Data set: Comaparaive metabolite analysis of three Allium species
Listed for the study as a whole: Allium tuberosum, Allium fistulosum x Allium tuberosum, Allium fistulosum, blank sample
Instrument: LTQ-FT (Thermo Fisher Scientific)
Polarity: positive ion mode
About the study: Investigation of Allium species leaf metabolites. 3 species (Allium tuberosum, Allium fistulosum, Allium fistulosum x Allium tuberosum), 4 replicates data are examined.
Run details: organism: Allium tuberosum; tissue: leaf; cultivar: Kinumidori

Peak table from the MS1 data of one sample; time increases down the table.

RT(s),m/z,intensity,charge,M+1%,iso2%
592,224.012,1.8e4,-,-,-
592,376.042,1.7e4,-,-,-
595,195.088,2.8e4,-,-,-
595,266.232,2.6e4,-,-,-
595,810.433,2.3e4,-,-,-
595,182.985,1.5e4,-,-,-
597,609.260,2.7e4,-,-,-
597,810.373,2.4e4,2,89,-
598,537.149,3.8e4,-,-,-
600,610.294,1.6e4,-,-,-
610,249.207,3.7e4,-,-,-
612,469.353,2.2e4,-,-,-
617,223.045,1.1e5,-,-,-
617,235.181,9.9e4,-,-,-
617,341.007,7.3e4,-,-,-
617,345.986,2.8e4,-,-,-
617,912.429,2.8e4,-,-,-
617,223.047,1.5e4,-,-,-
619,235.180,1.1e5,-,-,-
619,246.061,5.3e4,-,-,-
619,195.088,2.7e4,-,-,-
619,242.990,2.3e4,-,-,-
619,205.034,2.3e4,-,-,-
620,222.061,1.1e5,1,8,-
620,492.007,2.2e4,-,-,-
622,249.207,4.0e4,-,-,-
622,208.064,1.5e4,-,-,-
624,210.061,3.8e4,-,-,-
624,294.264,2.7e4,-,-,-
625,235.181,9.0e4,-,-,-
625,230.990,3.6e4,-,-,-
625,287.980,2.2e4,-,-,-
625,234.061,2.0e4,-,-,-
625,198.185,1.6e4,-,-,-
627,875.947,3.4e4,-,-,-
627,599.058,2.4e4,-,-,-
627,404.035,2.3e4,-,-,-
627,823.020,1.6e4,-,-,-
627,480.007,1.6e4,-,-,-
629,239.112,9.0e4,-,-,-
